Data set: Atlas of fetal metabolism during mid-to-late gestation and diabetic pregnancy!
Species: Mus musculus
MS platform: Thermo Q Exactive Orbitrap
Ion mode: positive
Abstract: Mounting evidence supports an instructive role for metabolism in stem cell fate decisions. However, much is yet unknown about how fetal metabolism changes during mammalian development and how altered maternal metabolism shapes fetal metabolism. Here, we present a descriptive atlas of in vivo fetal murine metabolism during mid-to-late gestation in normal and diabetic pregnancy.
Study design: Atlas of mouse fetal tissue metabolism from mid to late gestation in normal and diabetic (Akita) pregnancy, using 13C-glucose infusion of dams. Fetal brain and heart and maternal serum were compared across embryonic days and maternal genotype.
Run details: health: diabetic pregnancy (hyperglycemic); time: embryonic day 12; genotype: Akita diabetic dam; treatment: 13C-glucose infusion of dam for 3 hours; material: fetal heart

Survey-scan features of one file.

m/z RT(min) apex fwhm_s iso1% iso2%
244.1896 8.32 1.4e4 559 - -
205.0813 8.38 1.9e5 19 - -
431.0712 8.38 1.6e5 19 - -
311.1154 8.38 1.3e5 19 - -
316.1322 8.38 1.2e5 19 35 66
312.1189 8.38 1.1e5 19 - -
212.0116 8.38 8.0e4 67 - -
365.1041 8.38 7.8e4 29 - -
313.1222 8.38 7.2e4 19 - -
158.0806 8.38 5.5e4 137 - -
190.0466 8.38 5.4e4 13 - -
314.1256 8.38 3.8e4 16 - -
288.0641 8.38 3.5e4 16 - -
292.1016 8.38 3.3e4 19 - -
188.0546 8.38 2.9e4 19 - -
315.1288 8.38 2.7e4 19 - -
210.0603 8.38 2.3e4 19 - -
156.1018 8.38 2.2e4 60 - -
220.0808 8.38 2.1e4 32 - -
164.0550 8.38 1.9e4 16 - -
320.1351 8.38 1.7e4 84 - -
204.1225 8.43 1.9e5 35 10 -
184.0485 8.43 1.3e5 16 - -
212.1029 8.43 8.1e4 38 - -
212.0648 8.43 8.1e4 19 - -
383.2161 8.43 5.2e4 395 - -
172.0713 8.43 4.9e4 22 - -
327.1572 8.43 4.5e4 13 - -
442.1839 8.43 4.0e4 19 - -
188.1752 8.43 3.9e4 131 - -
297.2890 8.43 3.6e4 41 - -
741.1234 8.43 2.6e4 13 - -
134.1172 8.43 2.1e4 22 - -
248.1485 8.43 1.9e4 25 - -
389.2743 8.43 1.4e4 28 - -
325.0419 8.48 2.0e5 19 15 -
212.0839 8.48 1.8e5 141 - -
214.0983 8.48 1.8e5 174 - -
423.0773 8.48 1.3e5 16 - -
234.0242 8.48 1.3e5 19 - -
395.1077 8.48 1.3e5 19 - -
630.0692 8.48 1.2e5 22 28 -
819.1217 8.48 1.1e5 16 - -
260.0523 8.48 7.3e4 19 - -
317.0636 8.48 5.4e4 28 - -
228.1952 8.48 5.4e4 596 - -
342.0685 8.48 5.0e4 19 - -
216.0137 8.48 4.6e4 16 - -
213.0396 8.48 3.5e4 16 - -
343.1222 8.48 2.9e4 19 - -
256.0936 8.48 2.9e4 32 - -
157.0967 8.48 2.2e4 134 - -
614.1790 8.48 1.8e4 45 - -
423.1293 8.53 2.2e5 16 - -
195.0421 8.53 1.6e5 19 - -
191.0657 8.53 1.5e5 19 - -
615.1524 8.53 1.4e5 19 - -
611.0968 8.53 1.2e5 19 49 41
614.1068 8.53 9.9e4 19 30 -
300.0372 8.53 8.0e4 28 - -
215.0936 8.53 7.9e4 147 - -
631.1335 8.53 4.3e4 19 - -
138.0546 8.53 3.9e4 22 - -
324.1489 8.53 3.8e4 70 - -
422.0343 8.53 3.5e4 19 - -
250.0556 8.53 3.2e4 16 - -
282.0269 8.53 3.2e4 25 - -
146.0266 8.53 2.6e4 22 - -
210.1062 8.53 2.5e4 16 - -
841.1037 8.53 2.5e4 13 - -
143.0811 8.53 2.3e4 137 - -
630.1291 8.53 2.1e4 13 - -
450.1260 8.53 1.9e4 19 - -
257.1681 8.53 1.8e4 122 - -
81.0451 8.53 1.1e4 189 - -
192.1589 8.59 1.7e5 35 - -
212.1041 8.59 1.3e5 120 - -
212.0518 8.59 6.6e4 25 - -
567.2157 8.59 4.7e4 28 - -
375.0427 8.59 3.8e4 13 - -
450.0168 8.59 3.6e4 19 - -
262.0679 8.59 3.0e4 16 - -
268.0653 8.59 2.4e4 19 - -
263.0072 8.59 2.2e4 13 - -
298.2731 8.59 1.8e4 22 - -
292.1129 8.59 1.7e4 16 - -
244.1170 8.59 1.6e4 173 - -
639.1218 8.59 1.6e4 13 - -
654.3292 8.59 1.5e4 28 - -
376.3407 8.59 1.3e4 38 - -
353.0608 8.64 2.3e5 19 - -
235.0918 8.64 1.5e5 19 - -
749.1054 8.64 1.2e5 19 32 -
561.1954 8.64 1.2e5 22 41 22
382.1328 8.64 6.5e4 16 - -
212.0734 8.64 6.5e4 25 - -
212.1080 8.64 6.2e4 131 - -
212.1389 8.64 5.5e4 9 - -
212.1111 8.64 3.4e4 134 - -
771.0868 8.64 3.0e4 13 - -
175.0821 8.64 3.0e4 22 - -
142.0860 8.64 2.7e4 137 - -
323.1801 8.64 2.4e4 19 - -
201.1592 8.64 2.2e4 74 - -
912.1045 8.64 2.1e4 12 - -
156.0630 8.64 1.9e4 25 - -
491.0309 8.64 1.8e4 13 - -
332.1842 8.64 1.7e4 128 - -
296.0968 8.64 1.7e4 25 - -
519.1769 8.64 1.6e4 38 - -
169.0239 8.64 1.6e4 16 - -
439.2095 8.64 1.4e4 19 - -
89.0713 8.64 1.4e4 187 - -
198.1231 8.64 1.4e4 115 - -
284.1958 8.64 1.2e4 92 - -
189.1481 8.64 1.1e4 112 - -
212.1252 8.69 1.0e5 16 - -
569.0540 8.69 9.9e4 22 15 -
563.5492 8.69 9.5e4 28 - -
262.1024 8.69 8.2e4 29 - -
256.2625 8.69 7.0e4 54 - -
281.2658 8.69 5.6e4 54 - -
710.0719 8.69 5.5e4 16 - -
212.1353 8.69 5.4e4 44 - -
890.1246 8.69 5.3e4 12 - -
212.1172 8.69 4.6e4 32 - -
494.0798 8.69 4.6e4 12 - -
422.1223 8.69 4.6e4 22 - -
142.0709 8.69 4.5e4 19 - -
284.2937 8.69 4.4e4 48 - -
156.1279 8.69 4.4e4 22 - -
156.0692 8.69 4.2e4 19 - -
257.1483 8.69 3.8e4 569 - -
241.0483 8.69 3.3e4 19 - -
564.2054 8.69 2.6e4 19 - -
142.0491 8.69 2.4e4 13 - -
300.3080 8.69 2.4e4 41 - -
296.2573 8.69 2.0e4 90 - -
111.0747 8.69 1.7e4 38 - -
611.2304 8.69 1.7e4 16 - -
394.1881 8.69 1.4e4 88 - -
114.0549 8.69 1.4e4 139 - -
213.0641 8.69 1.3e4 94 - -
325.0912 8.74 2.1e5 22 8 -
309.1645 8.74 1.1e5 25 31 19
156.0966 8.74 5.5e4 16 - -
220.0029 8.74 5.4e4 29 - -
315.1845 8.74 5.3e4 22 - -
212.1143 8.74 4.5e4 38 - -
143.0231 8.74 3.2e4 19 - -
179.9818 8.74 2.4e4 35 - -
262.1498 8.74 2.3e4 22 - -
591.0359 8.74 1.9e4 19 - -
245.0889 8.74 1.7e4 25 - -
205.0218 8.74 1.6e4 13 - -
582.0743 8.74 1.3e4 13 - -
147.1124 8.74 1.3e4 19 - -
380.1568 8.74 1.2e4 25 - -
158.1647 8.74 1.1e4 22 - -
565.0816 8.80 2.1e5 19 11 -
446.0451 8.80 1.5e5 19 - -
212.1756 8.80 8.2e4 57 - -
706.1005 8.80 7.2e4 13 - -
142.0074 8.80 6.8e4 22 - -
587.0656 8.80 6.5e4 16 - -
142.0215 8.80 5.4e4 13 - -
141.9822 8.80 5.1e4 22 - -
142.0202 8.80 5.0e4 22 - -
221.0763 8.80 4.5e4 22 - -
494.1315 8.80 4.4e4 22 - -
142.0460 8.80 4.2e4 19 - -
343.0110 8.80 4.1e4 22 - -
184.0083 8.80 4.1e4 38 - -
319.1600 8.80 4.1e4 16 - -
204.1338 8.80 3.9e4 19 - -
728.0819 8.80 3.8e4 13 - -
466.0192 8.80 3.6e4 19 - -
290.1446 8.80 2.4e4 13 - -
312.1748 8.80 2.0e4 16 - -
144.1015 8.80 2.0e4 121 - -
289.1610 8.80 1.9e4 13 - -
312.1304 8.80 1.9e4 22 - -
142.0335 8.80 1.9e4 22 - -
142.0028 8.80 1.8e4 16 - -
757.1932 8.80 1.7e4 22 - -
462.0095 8.80 1.7e4 13 - -
317.1532 8.80 1.5e4 60 - -
217.1540 8.85 1.5e5 16 13 -
349.0531 8.85 1.4e5 19 16 -
146.1648 8.85 1.2e5 16 - -
232.1397 8.85 1.1e5 16 - -
250.0499 8.85 1.1e5 25 - -
268.1018 8.85 8.6e4 25 - -
161.1280 8.85 6.9e4 19 - -
156.0989 8.85 5.4e4 38 - -
327.0076 8.85 5.2e4 29 - -
382.1990 8.85 4.9e4 54 - -
156.0256 8.85 4.7e4 25 - -
185.9898 8.85 4.5e4 29 - -
490.0718 8.85 4.4e4 19 - -
304.1602 8.85 3.7e4 22 - -
262.1384 8.85 3.4e4 16 - -
375.0947 8.85 3.1e4 25 - -
156.1293 8.85 3.1e4 39 - -
137.0454 8.85 3.0e4 22 - -
468.0277 8.85 2.7e4 19 - -
136.0966 8.85 2.5e4 22 - -
231.0259 8.85 2.2e4 22 - -
248.0866 8.85 2.1e4 19 - -
262.0254 8.85 2.0e4 19 - -
246.0482 8.85 1.9e4 22 - -
234.1443 8.85 1.8e4 16 - -
220.9990 8.85 1.4e4 13 - -
205.0344 8.90 6.9e4 35 - -
156.0552 8.90 6.1e4 38 - -
180.0865 8.90 3.8e4 64 - -
183.1488 8.90 3.7e4 29 - -
476.0913 8.90 1.8e4 13 - -
156.0857 8.90 1.6e4 19 - -
76.0761 8.90 1.1e4 13 - -
178.0583 8.90 1.1e4 13 - -
335.0724 8.96 8.3e4 19 - -
156.0835 8.96 4.1e4 38 - -
338.0751 8.96 3.8e4 19 - -
465.0768 8.96 2.5e4 13 - -
213.0152 8.96 2.3e4 26 - -
697.2141 8.96 2.1e4 13 - -
372.0441 8.96 2.0e4 13 - -
200.0186 8.96 1.6e4 13 - -
349.1106 8.96 1.2e4 13 - -
338.0846 9.01 2.3e5 26 10 -
184.0238 9.01 1.3e5 22 - -
324.0579 9.01 1.2e5 26 - -
205.0815 9.01 7.0e4 19 - -
186.1596 9.01 6.0e4 26 - -
88.1124 9.01 3.9e4 23 - -
283.9661 9.01 3.0e4 19 - -
410.1212 9.01 2.3e4 16 - -
522.2011 9.01 2.3e4 26 - -
190.1182 9.01 2.0e4 16 - -
543.0729 9.01 2.0e4 16 - -
657.2003 9.01 1.2e4 26 - -
92.0709 9.01 1.0e4 16 - -
389.1305 9.06 1.4e5 19 12 -
366.0797 9.06 7.1e4 22 - -
402.0548 9.06 6.8e4 26 23 18
588.0850 9.06 5.0e4 19 - -
160.0965 9.06 3.5e4 137 - -
617.8211 9.06 2.7e4 26 - -
408.0747 9.06 2.3e4 16 - -
261.9844 9.06 2.3e4 19 - -
299.9690 9.06 1.7e4 19 - -
165.0179 9.06 1.4e4 13 - -
249.1439 9.06 1.1e4 16 - -
158.0961 9.06 1.1e4 106 - -
304.0782 9.06 1.1e4 19 - -
244.0784 9.12 1.0e5 19 - -
198.0967 9.12 6.3e4 20 - -
469.0483 9.12 4.3e4 19 - -
228.1224 9.12 4.2e4 155 - -
122.0811 9.12 4.0e4 137 - -
248.0756 9.12 2.8e4 22 - -
424.0367 9.12 2.7e4 26 - -
207.0053 9.12 2.6e4 23 - -
617.9467 9.12 2.4e4 39 - -
351.1859 9.12 2.3e4 23 - -
109.0285 9.12 2.1e4 19 - -
346.0396 9.12 2.0e4 29 - -
174.0393 9.12 1.9e4 20 - -
218.1239 9.12 1.8e4 23 - -
405.0644 9.12 1.7e4 19 - -
357.2061 9.12 1.4e4 13 - -
188.0913 9.12 1.1e4 106 - -
279.1007 9.12 9.3e3 29 - -
227.2222 9.17 1.3e5 33 14 -
249.0457 9.17 5.3e4 23 - -
198.0755 9.17 3.3e4 20 - -
618.2000 9.17 2.6e4 26 - -
215.1019 9.17 2.4e4 29 - -
260.0523 9.17 2.0e4 32 - -
414.8828 9.17 1.7e4 23 - -
152.0702 9.17 1.6e4 13 - -
139.0499 9.17 1.2e4 106 - -
104.0592 9.17 1.1e4 89 - -
283.0180 9.22 2.1e5 23 - -
191.0658 9.22 2.1e5 20 12 -
243.0257 9.22 1.9e5 23 24 17
267.0561 9.22 1.2e5 20 - -
212.0134 9.22 1.0e5 55 - -
264.0463 9.22 8.4e4 20 27 -
212.1780 9.22 7.9e4 23 - -
279.0660 9.22 4.8e4 23 - -
116.1070 9.22 4.8e4 26 - -
289.0379 9.22 4.5e4 23 - -
275.0428 9.22 4.5e4 20 - -
240.9243 9.22 4.5e4 36 - -
246.0357 9.22 4.2e4 23 28 -
286.0279 9.22 3.5e4 23 - -
285.0247 9.22 3.2e4 23 - -
236.0724 9.22 2.7e4 64 - -
380.1110 9.22 2.7e4 16 - -
315.0351 9.22 2.6e4 17 - -
311.0827 9.22 2.6e4 17 - -
213.0473 9.22 2.3e4 20 - -
378.0954 9.22 2.3e4 13 - -
714.1506 9.22 1.9e4 33 - -
223.0957 9.22 1.8e4 124 - -
278.9089 9.22 1.6e4 29 - -
256.9270 9.22 1.5e4 23 - -
171.0878 9.22 1.5e4 26 - -
282.0760 9.22 1.4e4 13 - -
294.0564 9.22 1.4e4 13 - -
432.0650 9.22 1.4e4 16 - -
104.0427 9.22 1.3e4 46 - -
226.1068 9.22 1.2e4 97 - -
384.2196 9.22 1.2e4 96 - -
284.1329 9.22 1.1e4 52 - -
189.1228 9.22 9.6e3 97 - -
273.0360 9.28 1.4e5 23 - -
313.0283 9.28 7.2e4 23 - -
308.0734 9.28 5.9e4 23 - -
408.1056 9.28 5.8e4 20 - -
219.0047 9.28 5.5e4 20 - -
276.0462 9.28 5.4e4 20 - -
274.0394 9.28 5.3e4 20 - -
291.0465 9.28 5.0e4 23 32 -
277.0496 9.28 3.9e4 20 - -
282.0998 9.28 3.4e4 39 - -
237.0151 9.28 3.3e4 20 - -
310.1119 9.28 3.0e4 23 - -
314.0317 9.28 2.9e4 17 - -
316.0392 9.28 2.8e4 13 - -
171.0049 9.28 2.5e4 20 - -
220.0079 9.28 2.5e4 17 - -
222.0146 9.28 2.2e4 20 - -
290.0626 9.28 2.1e4 20 - -
309.0766 9.28 2.1e4 17 - -
191.1101 9.28 2.0e4 128 - -
176.9611 9.28 1.9e4 46 - -
317.0418 9.28 1.9e4 17 - -
223.0183 9.28 1.9e4 17 - -
221.0112 9.28 1.8e4 13 - -
312.0865 9.28 1.8e4 13 - -
311.1155 9.28 1.5e4 13 - -
411.1153 9.28 1.4e4 13 - -
494.1050 9.28 1.4e4 20 - -
240.0253 9.28 1.4e4 13 - -
278.9842 9.28 1.4e4 20 - -
238.0185 9.28 1.3e4 13 - -
224.1276 9.28 1.3e4 100 - -
312.1189 9.28 1.2e4 16 - -
500.0213 9.28 1.2e4 17 - -
170.1284 9.28 1.1e4 33 - -
357.9326 9.28 8.8e3 20 - -
214.0563 9.28 8.2e3 30 - -
303.0463 9.34 2.4e4 30 - -
329.0037 9.34 2.4e4 121 - -
212.1480 9.34 1.7e4 70 - -
338.9006 9.34 1.4e4 26 - -
200.1639 9.34 8.0e3 36 - -
291.1288 9.39 2.1e5 20 24 10
212.1257 9.39 1.2e5 40 - -
212.1367 9.39 4.0e4 65 - -
333.0583 9.39 3.6e4 26 - -
332.0526 9.39 3.1e4 39 - -
404.1107 9.39 3.0e4 23 - -
428.0777 9.39 2.5e4 16 - -
209.9923 9.39 1.8e4 16 - -
296.0106 9.39 1.5e4 20 - -
338.0139 9.39 1.2e4 20 - -
300.9826 9.39 1.2e4 16 - -
264.1584 9.39 1.1e4 84 - -
262.1430 9.39 1.1e4 23 - -
373.9100 9.39 9.1e3 20 - -
309.1645 9.45 1.8e5 23 32 20
405.0079 9.45 1.7e5 23 15 10
590.1069 9.45 1.2e5 20 21 13
586.0934 9.45 1.1e5 16 - -
295.1489 9.45 1.1e5 23 30 25
587.0968 9.45 1.1e5 16 51 -
315.1846 9.45 9.6e4 23 - -
340.1805 9.45 7.3e4 20 31 -
589.0423 9.45 6.6e4 16 49 -
301.1689 9.45 5.4e4 26 - -
231.0103 9.45 4.2e4 26 - -
342.1877 9.45 3.1e4 23 - -
592.0526 9.45 2.6e4 13 - -
665.0374 9.45 2.3e4 16 - -
591.0491 9.45 2.3e4 13 - -
595.0623 9.45 2.3e4 16 - -
205.1179 9.45 1.8e4 23 - -
252.9925 9.45 1.8e4 16 - -
416.1108 9.45 1.7e4 30 - -
316.0315 9.45 1.6e4 13 - -
291.1542 9.45 1.5e4 13 - -
502.9844 9.45 1.5e4 13 - -
314.1795 9.45 1.4e4 37 - -
246.9844 9.45 1.1e4 16 - -
212.3404 9.45 8.5e3 20 - -
422.0345 9.50 1.3e5 30 19 -
